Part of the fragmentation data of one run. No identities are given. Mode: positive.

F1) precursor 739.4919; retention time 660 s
m/z (Th)	Relative intensity
739.490	100
737.614	3
736.594	5
736.552	2
735.512	2
683.476	2
652.538	5
651.529	3
643.538	2
623.462	3
600.502	8
599.502	19
595.465	2
577.458	2
552.504	5
551.508	8
539.395	2
522.401	9
521.394	8
485.321	2
441.246	2
411.275	3
410.268	6
409.269	5
392.260	14
391.259	13
381.273	2
363.217	3
337.285	3
300.268	2
280.133	3
279.131	6
265.057	2
257.242	3
244.230	2
217.159	2

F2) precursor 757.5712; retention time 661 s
m/z (Th)	Relative intensity
757.569	100
755.616	2
755.509	4
754.608	1
711.557	1
711.497	1
647.473	1
646.450	1
645.443	10
627.444	2
618.546	2
617.552	5
613.511	1
593.542	1
592.551	3
591.538	2
563.512	1
544.372	1
540.499	2
536.260	2
534.323	2
533.314	1
515.390	4
502.230	1
339.289	1
328.694	2
317.052	1
308.292	2
289.139	2
250.250	1
224.127	1
221.152	1
195.001	2
184.072	2
169.086	1
130.162	2

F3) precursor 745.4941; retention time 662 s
m/z (Th)	Relative intensity
745.486	100
743.602	13
743.503	18
743.454	9
742.510	29
741.503	28
731.458	13
709.562	20
690.589	9
690.494	12
689.502	9
648.428	11
614.453	12
605.540	18
604.542	20
603.539	13
600.507	10
591.496	9
574.513	10
573.494	18
551.506	56
549.390	15
465.331	13
411.359	10
394.370	10
377.311	9
355.173	12
354.162	13
347.224	21
325.286	11
265.253	9
253.200	11
228.134	11
195.109	14
195.003	93
184.073	46

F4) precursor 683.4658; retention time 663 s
m/z (Th)	Relative intensity
681.575	7
680.579	6
651.539	7
651.461	8
650.606	6
586.483	18
585.486	17
568.495	7
563.491	11
522.264	6
517.419	6
495.426	8
495.268	12
384.319	7
350.282	10
349.278	8
297.132	9
296.129	7
295.112	14
287.234	6
281.147	7
265.251	7
259.083	12
257.061	10
254.263	7
241.074	70
239.057	98
238.129	8
223.062	18
221.046	100
205.202	7
197.084	9
196.076	6
195.061	18
179.030	6
178.069	9

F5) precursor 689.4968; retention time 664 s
m/z (Th)	Relative intensity
689.493	100
687.569	14
686.455	2
632.604	3
601.573	4
590.525	5
589.522	8
586.486	2
580.389	5
579.384	4
578.519	3
578.385	11
577.519	7
577.370	32
466.249	3
465.238	6
459.319	3
411.230	5
407.254	2
407.104	3
404.245	5
391.295	3
380.245	3
378.310	3
377.200	3
339.284	3
279.233	4
263.072	2
259.089	8
242.073	5
223.055	5
222.044	3
197.079	3
196.069	4
195.078	3
177.057	5

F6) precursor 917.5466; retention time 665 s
m/z (Th)	Relative intensity
917.558	53
915.554	20
915.502	18
915.180	15
914.493	16
904.583	16
901.538	33
886.581	14
885.556	21
822.681	19
789.993	47
752.361	25
691.299	17
677.952	14
677.300	21
675.286	31
659.282	14
641.252	15
626.253	14
625.280	19
624.261	13
609.280	19
594.279	15
593.266	32
590.251	50
589.249	100
563.239	14
558.225	14
544.404	18
539.249	15
538.275	14
534.250	21
530.231	29
529.214	18
458.695	17
418.175	17

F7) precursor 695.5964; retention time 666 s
m/z (Th)	Relative intensity
695.587	87
693.612	51
693.518	38
692.587	19
692.509	100
662.583	17
639.492	28
621.386	18
599.502	27
597.481	31
578.521	54
577.520	88
538.516	21
529.106	18
524.297	20
520.458	16
518.507	18
442.372	15
431.355	26
417.337	25
413.334	38
411.331	19
408.315	23
399.326	77
382.301	46
381.305	46
378.321	18
364.306	21
363.338	24
363.301	37
360.309	20
323.184	15
269.156	17
257.071	16
233.225	15
185.154	15

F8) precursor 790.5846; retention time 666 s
m/z (Th)	Relative intensity
790.580	100
788.604	6
787.593	18
786.579	15
734.599	5
733.598	4
732.559	3
714.361	4
687.526	3
679.469	4
678.464	10
670.556	5
633.428	4
617.437	4
575.397	5
548.399	4
532.386	5
509.326	3
493.384	4
481.394	3
477.163	4
474.265	4
440.283	4
439.352	4
398.275	4
380.213	4
353.322	3
313.107	5
297.098	4
291.139	4
273.223	3
263.098	4
257.231	4
251.124	4
197.083	4
184.076	3

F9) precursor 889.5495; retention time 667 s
m/z (Th)	Relative intensity
889.556	100
887.664	10
887.562	77
885.661	18
885.527	8
870.566	12
869.554	20
830.566	14
829.517	14
826.668	7
779.574	8
775.528	7
766.472	7
754.562	6
723.576	8
613.259	8
595.272	11
594.273	26
593.339	7
593.279	29
592.268	28
577.247	14
575.260	7
560.233	6
540.405	6
535.264	6
534.256	8
533.253	41
517.217	7
481.325	6
396.214	6
380.270	10
375.169	8
340.104	10
284.050	12
239.088	6

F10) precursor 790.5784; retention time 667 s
m/z (Th)	Relative intensity
790.588	100
788.618	5
787.594	8
786.611	4
754.565	4
742.679	3
741.588	3
740.604	4
720.610	3
702.498	3
679.459	8
678.482	6
675.459	4
674.490	3
619.447	3
610.537	5
600.508	5
575.505	5
552.503	6
548.392	3
523.469	5
510.367	5
438.179	3
431.305	5
395.370	3
391.030	3
372.979	4
333.152	6
321.235	4
313.275	4
305.151	3
298.099	4
297.182	4
282.107	4
209.082	4
195.003	4

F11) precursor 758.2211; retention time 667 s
m/z (Th)	Relative intensity
756.515	12
755.518	17
621.492	7
619.556	10
618.554	7
617.554	21
614.522	7
603.531	7
515.480	9
505.120	7
435.323	8
429.268	9
429.093	19
416.037	20
415.039	49
360.033	24
359.029	100
356.075	14
355.073	40
344.977	16
342.017	8
341.015	16
302.157	7
302.062	10
301.057	13
300.059	18
299.062	78
285.005	20
281.053	18
270.985	7
268.001	10
240.096	13
239.095	25
225.043	22
209.029	7
195.010	12

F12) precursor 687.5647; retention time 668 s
m/z (Th)	Relative intensity
687.569	100
685.576	12
685.425	13
684.633	8
684.583	7
672.659	6
670.551	6
669.956	6
627.903	11
589.517	8
579.391	10
577.376	19
574.482	20
573.487	20
564.506	14
503.289	6
479.266	9
466.241	10
431.325	7
421.280	7
411.238	6
395.318	9
373.280	13
295.125	6
284.922	7
251.096	9
241.073	36
240.056	6
239.055	13
224.061	7
223.063	7
222.146	6
221.039	6
211.069	6
193.050	7
177.060	7

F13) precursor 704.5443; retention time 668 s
m/z (Th)	Relative intensity
704.547	57
702.687	25
702.572	26
701.587	19
701.468	19
646.500	21
643.494	18
639.497	52
603.535	26
592.426	25
585.407	17
563.535	17
561.487	17
462.284	98
434.284	100
359.182	17
351.156	20
350.166	67
343.216	22
337.273	17
325.199	27
323.168	32
322.166	80
304.154	71
295.227	17
289.179	22
287.162	19
286.150	26
284.133	18
279.192	33
277.155	22
276.159	19
245.119	31
218.130	17
204.138	17
190.124	35

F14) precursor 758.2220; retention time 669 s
m/z (Th)	Relative intensity
640.493	4
599.498	4
504.107	4
503.106	11
477.001	5
475.002	9
431.084	10
430.089	7
429.088	19
418.994	4
417.036	20
416.037	18
415.036	47
361.028	18
360.029	21
359.028	47
357.067	6
356.072	12
355.068	49
344.973	15
343.014	5
342.023	7
341.016	24
301.060	20
300.063	23
299.062	100
285.010	12
283.048	7
282.051	4
281.050	33
240.097	8
239.096	27
225.044	22
221.084	10
207.035	6
184.074	4

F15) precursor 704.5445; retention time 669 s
m/z (Th)	Relative intensity
704.539	50
702.570	8
701.530	10
648.550	8
647.558	8
646.501	8
645.499	17
639.492	12
593.430	16
592.419	11
591.386	11
589.536	17
575.423	12
561.483	13
547.422	19
546.414	17
463.293	18
462.287	37
435.305	24
434.289	100
351.164	13
350.159	32
323.168	31
322.164	94
305.150	14
304.155	92
287.154	10
286.144	71
281.136	9
279.190	10
276.161	10
272.133	8
258.146	24
245.119	15
188.107	11
185.100	8

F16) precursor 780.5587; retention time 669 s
m/z (Th)	Relative intensity
780.555	22
778.633	18
778.581	14
777.346	9
761.614	10
737.501	10
720.563	9
618.465	9
613.501	11
611.490	10
602.672	10
599.520	9
554.008	10
523.319	12
520.346	10
456.771	10
423.361	17
411.243	10
369.257	11
351.295	11
339.288	16
336.139	27
334.130	12
333.253	14
333.212	9
326.166	10
318.137	12
292.098	9
291.134	11
290.138	29
281.064	16
231.203	11
217.105	12
207.164	9
206.016	10
184.075	100

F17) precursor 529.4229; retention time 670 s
m/z (Th)	Relative intensity
529.424	100
527.443	3
526.521	5
526.486	6
526.441	2
526.381	3
517.410	3
509.396	5
500.396	2
499.404	4
498.399	32
498.228	2
497.398	94
492.527	2
435.239	4
418.344	4
300.241	2
297.997	4
209.081	7
185.998	5

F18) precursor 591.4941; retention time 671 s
m/z (Th)	Relative intensity
591.497	100
589.540	20
589.348	15
588.874	15
588.550	9
588.520	8
578.241	14
565.281	11
555.430	10
551.953	11
533.258	20
527.260	9
513.457	7
429.258	15
348.244	6
336.252	15
335.256	27
310.170	7
305.246	12
286.009	13
283.267	32
283.132	13
245.147	13
241.085	18
185.134	13
184.124	18

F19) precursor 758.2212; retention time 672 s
m/z (Th)	Relative intensity
505.109	4
504.108	4
503.105	11
475.002	6
431.084	4
430.088	9
429.088	24
418.036	3
417.038	11
416.037	22
415.037	46
361.032	9
360.030	20
359.029	66
357.067	7
356.070	14
355.070	32
344.976	9
343.015	4
342.018	11
341.018	23
326.964	4
301.061	12
300.062	21
299.061	100
285.010	9
283.047	4
282.050	9
281.052	31
266.999	3
240.096	7
239.095	31
226.044	6
225.043	23
221.084	9
207.036	4

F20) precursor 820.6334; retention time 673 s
m/z (Th)	Relative intensity
818.667	48
817.616	100
816.580	52
816.551	51
798.664	42
789.604	31
786.567	84
778.532	45
763.156	40
761.468	42
749.588	45
715.571	52
704.508	36
693.275	67
690.013	36
664.461	42
647.554	45
637.518	43
586.937	42
578.021	74
534.403	96
522.125	33
492.386	58
484.981	45
480.353	39
427.295	67
414.403	40
407.387	67
389.245	27
371.216	60
369.237	37
351.218	67
327.233	49
281.267	53
259.029	30
231.011	51

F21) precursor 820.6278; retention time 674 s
m/z (Th)	Relative intensity
820.633	100
817.639	22
817.591	12
817.102	10
816.506	9
806.432	8
804.663	8
799.594	6
796.577	9
778.030	11
777.433	7
774.576	6
765.602	7
760.639	6
759.598	14
758.004	7
737.958	8
704.493	9
687.472	7
653.524	8
653.369	6
601.521	9
543.335	13
526.390	8
516.347	10
515.324	9
502.322	6
496.333	9
495.341	9
484.288	9
447.289	9
375.126	11
321.007	15
233.176	8
204.155	10
192.006	12

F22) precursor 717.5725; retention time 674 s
m/z (Th)	Relative intensity
717.568	100
715.682	23
715.600	23
712.593	22
698.451	16
655.616	15
606.447	15
605.517	14
604.540	52
603.536	48
601.482	14
577.460	20
573.201	15
523.471	32
498.318	14
462.265	14
461.208	30
460.312	15
447.321	19
447.289	26
443.300	13
433.289	18
421.302	14
391.310	15
369.037	14
363.039	15
325.163	21
306.141	24
289.192	32
277.107	13
239.235	29
233.237	20
211.104	17
209.144	24
203.109	22
175.149	26

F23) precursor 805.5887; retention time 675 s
m/z (Th)	Relative intensity
805.583	100
803.802	14
803.713	10
803.565	37
803.416	12
802.727	8
802.542	16
767.451	8
745.562	11
736.649	7
727.602	10
707.535	12
691.060	10
685.504	11
669.508	9
648.479	9
623.361	13
619.480	11
606.539	10
604.455	10
551.447	7
551.364	8
548.230	14
538.446	10
538.410	8
525.339	8
521.295	8
517.412	7
483.370	8
415.249	13
331.274	14
302.971	17
285.962	8
233.191	12
201.163	13
177.127	14

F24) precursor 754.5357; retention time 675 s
m/z (Th)	Relative intensity
751.581	15
615.530	6
601.528	6
595.384	6
591.557	9
503.107	13
476.012	6
435.048	7
429.094	22
416.036	6
415.035	65
360.030	7
359.027	76
356.071	11
355.073	30
344.977	14
342.999	6
342.007	7
341.019	22
326.961	6
321.218	6
313.121	6
300.062	11
299.175	6
299.062	100
285.012	18
282.060	6
281.054	31
239.094	25
227.020	12
225.044	26
221.084	7
216.168	5
209.012	7
207.032	7
207.008	7

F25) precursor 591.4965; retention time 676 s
m/z (Th)	Relative intensity
591.494	100
589.565	14
589.495	9
589.467	6
589.395	6
588.617	6
588.510	12
575.014	6
553.424	10
550.289	8
539.573	9
534.266	12
533.242	22
531.230	5
522.388	7
512.803	4
505.254	9
460.224	6
450.923	7
437.449	7
336.264	8
335.252	34
335.214	11
334.319	9
329.172	11
327.159	10
309.227	16
299.056	9
280.261	8
274.255	9
270.230	5

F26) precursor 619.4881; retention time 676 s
m/z (Th)	Relative intensity
619.489	100
617.573	8
617.510	46
617.476	73
617.412	11
616.573	9
614.756	6
605.445	9
605.271	10
588.549	8
564.308	9
560.470	10
558.458	9
557.454	9
508.717	14
507.357	27
506.359	9
494.421	6
493.205	11
363.215	11
335.255	8
294.278	13
294.208	16
281.176	12
242.130	12
210.033	12
187.148	4

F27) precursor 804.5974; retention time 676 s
m/z (Th)	Relative intensity
804.600	100
802.593	9
802.539	20
801.688	7
801.603	8
800.620	13
744.504	8
737.943	8
731.588	10
692.511	7
672.557	10
664.579	8
662.950	8
662.529	8
625.509	9
620.462	11
619.439	8
606.277	8
604.454	10
597.326	10
582.361	7
571.392	12
564.063	8
549.380	9
535.423	7
521.299	8
518.456	8
477.337	12
465.819	10
414.280	11
349.197	7
341.304	11
295.122	9
229.143	9
227.129	8
212.097	8

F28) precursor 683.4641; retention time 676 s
m/z (Th)	Relative intensity
681.605	16
681.566	14
680.617	14
679.607	13
664.588	26
646.564	11
623.050	12
616.456	11
607.388	38
587.496	12
586.509	30
585.485	50
564.511	17
563.653	12
563.508	100
551.349	12
551.319	12
510.476	14
501.314	14
496.266	17
455.346	12
433.227	14
403.312	18
385.312	15
384.330	22
367.301	25
313.267	15
251.241	15
239.061	22
234.233	11
233.229	21
225.081	12
225.045	19
221.107	15
209.108	11
198.080	11

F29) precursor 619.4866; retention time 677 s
m/z (Th)	Relative intensity
619.490	100
617.594	12
617.557	9
617.482	66
617.389	13
616.817	11
616.579	9
616.526	9
611.481	6
609.546	7
599.592	6
581.446	10
579.004	8
573.347	9
569.482	8
557.453	9
545.236	7
542.308	5
541.259	8
516.321	12
515.902	6
513.988	9
508.363	9
507.354	16
505.355	8
504.340	11
488.353	8
421.180	10
399.265	11
388.284	9
341.133	12
336.254	23
335.261	14
215.151	18
207.010	13

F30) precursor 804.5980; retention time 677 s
m/z (Th)	Relative intensity
804.596	100
802.594	13
801.728	5
801.558	13
771.425	6
770.575	4
759.483	5
745.080	4
743.557	4
743.517	4
723.303	4
693.460	9
692.471	11
689.414	4
687.451	8
661.399	5
622.493	4
620.468	14
619.469	15
618.467	6
617.434	5
603.395	5
599.497	5
597.500	4
564.419	4
553.233	5
521.319	5
480.170	5
435.331	4
415.224	6
396.224	5
337.277	8
318.222	5
299.061	6
253.123	7
238.143	5

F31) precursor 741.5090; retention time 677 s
m/z (Th)	Relative intensity
741.503	100
739.653	17
739.609	21
739.524	20
739.431	17
723.724	12
723.526	13
685.552	13
679.603	14
642.529	12
635.399	11
600.499	11
599.514	39
575.498	11
553.517	11
551.495	23
485.290	12
463.418	12
455.373	11
449.200	11
442.392	12
442.278	11
433.306	12
417.291	13
377.318	29
349.234	16
348.216	12
283.279	15
259.232	11
240.163	13
233.170	16
231.204	15
218.158	15
209.183	13
205.194	11
195.005	14

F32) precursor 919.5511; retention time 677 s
m/z (Th)	Relative intensity
919.547	50
917.719	20
917.668	18
906.574	17
904.580	35
903.561	31
902.549	45
901.574	18
899.537	19
884.578	32
788.637	34
674.323	19
642.267	27
640.293	28
640.252	43
639.239	100
636.265	17
626.280	22
625.270	23
623.260	17
621.232	52
620.267	18
607.265	43
603.527	31
592.266	31
590.263	17
578.272	20
563.495	20
562.216	24
538.263	19
534.261	20
504.240	30
293.090	23
258.007	23
223.207	32
182.193	20

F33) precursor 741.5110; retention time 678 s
m/z (Th)	Relative intensity
741.505	100
739.490	19
738.571	22
737.583	12
737.531	19
737.475	13
709.546	21
674.575	13
625.528	15
614.479	18
608.468	17
603.530	18
600.511	19
599.784	19
599.499	38
588.405	16
551.512	33
551.462	17
544.477	12
541.457	13
521.280	12
503.263	16
477.240	20
460.265	14
400.240	14
346.314	13
321.172	15
318.173	14
277.162	13
263.234	28
251.181	14
242.136	16
207.210	15
195.009	22
184.072	12
170.113	12

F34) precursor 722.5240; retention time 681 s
m/z (Th)	Relative intensity
720.653	5
720.605	2
720.545	2
719.558	2
703.453	2
694.579	2
691.908	2
686.437	10
685.435	76
664.458	14
663.452	15
662.440	2
660.598	2
647.413	2
626.519	4
625.517	9
609.398	14
608.393	27
607.500	2
607.393	76
605.557	3
604.521	3
603.527	7
603.467	2
602.520	2
553.333	8
552.330	47
551.329	100
498.273	2
497.268	3
496.263	16
495.266	60
440.201	2
439.202	6
363.168	3
279.268	2

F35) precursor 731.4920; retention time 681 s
m/z (Th)	Relative intensity
729.505	10
720.380	16
714.563	7
710.747	8
705.363	10
694.757	4
693.426	17
692.415	10
691.405	10
688.447	12
687.448	100
686.440	87
686.292	5
685.446	14
680.306	12
664.312	7
663.459	18
662.470	9
662.307	7
648.420	6
647.438	17
642.976	10
608.402	17
607.395	31
591.570	8
591.525	11
572.459	6
552.334	10
551.324	35
495.273	7
437.211	8
350.219	12
337.240	12
322.317	8
305.156	11
258.193	9

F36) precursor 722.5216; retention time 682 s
m/z (Th)	Relative intensity
720.593	2
719.589	2
703.440	2
686.438	9
685.604	2
685.434	100
665.463	2
664.461	9
663.454	22
626.523	2
625.516	10
622.768	2
609.389	4
608.396	26
607.473	2
607.390	70
604.531	4
603.533	5
554.330	2
553.333	12
552.333	38
551.329	97
551.068	2
497.257	3
496.406	2
496.270	21
495.265	67
441.240	2
440.228	3
439.216	6
427.221	2
383.138	2
335.299	2
320.859	2
191.136	2
191.109	2

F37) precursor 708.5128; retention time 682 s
m/z (Th)	Relative intensity
706.582	18
706.457	8
705.539	9
705.444	7
688.437	10
687.444	28
665.344	9
664.464	14
663.461	49
648.432	8
647.401	11
611.490	11
609.423	13
608.404	29
607.392	71
603.528	12
590.523	9
589.508	7
553.339	20
552.330	28
551.604	10
551.326	100
497.272	14
496.284	10
495.269	23
454.345	11
449.198	9
440.215	8
411.320	11
393.319	10
377.330	9
362.344	8
329.209	9
315.191	10
191.145	10
180.998	9

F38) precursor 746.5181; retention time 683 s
m/z (Th)	Relative intensity
744.845	7
743.566	5
743.460	7
742.527	14
709.534	5
703.433	10
689.468	6
688.322	6
687.439	35
686.449	42
685.437	100
663.454	13
648.439	11
633.000	10
609.488	6
608.389	30
607.392	55
605.538	8
604.539	7
603.529	16
577.513	7
574.501	6
552.514	10
552.335	37
551.597	7
551.502	19
551.321	32
495.268	20
450.208	6
449.194	8
419.199	7
385.197	6
329.203	7
284.257	5
195.001	34
184.075	28

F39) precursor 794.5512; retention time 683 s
m/z (Th)	Relative intensity
792.654	6
791.651	8
775.354	12
774.374	8
760.801	8
757.339	5
755.822	8
755.361	8
705.514	8
695.462	7
685.419	8
683.457	9
665.834	4
665.475	12
664.470	16
663.470	35
663.439	27
656.117	9
619.304	11
615.406	7
609.399	10
608.396	100
607.387	92
552.324	34
551.333	92
551.139	13
497.273	5
496.275	49
495.266	64
490.398	8
439.219	18
429.100	7
357.070	9
255.174	11
220.044	11
204.075	11

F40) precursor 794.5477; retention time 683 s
m/z (Th)	Relative intensity
792.659	6
791.482	5
778.584	4
773.357	4
755.399	4
755.343	5
736.609	4
720.353	4
664.461	17
663.453	52
609.394	8
608.452	4
608.399	41
607.389	100
589.518	4
575.516	6
571.328	5
570.977	4
553.339	15
552.328	31
551.410	8
551.332	68
526.371	5
496.271	12
495.264	31
458.348	6
439.189	6
434.299	5
394.220	4
325.148	7
311.097	4
297.221	8
271.141	4
223.199	8
220.043	6
217.108	5

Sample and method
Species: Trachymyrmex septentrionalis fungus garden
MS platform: maXis
Study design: Fungus garden samples from the ant Trachymyrmex septentrionalis were collected at several sites and extracted for untargeted LC-MS/MS. The data serve as a test set for the Network Annotation Propagation tool, with no experimental comparison.
Sample: extract: dichloromethane/methanol; material: fungus garden; method: C18 reversed phase, ESI, maXis Q-TOF
Title: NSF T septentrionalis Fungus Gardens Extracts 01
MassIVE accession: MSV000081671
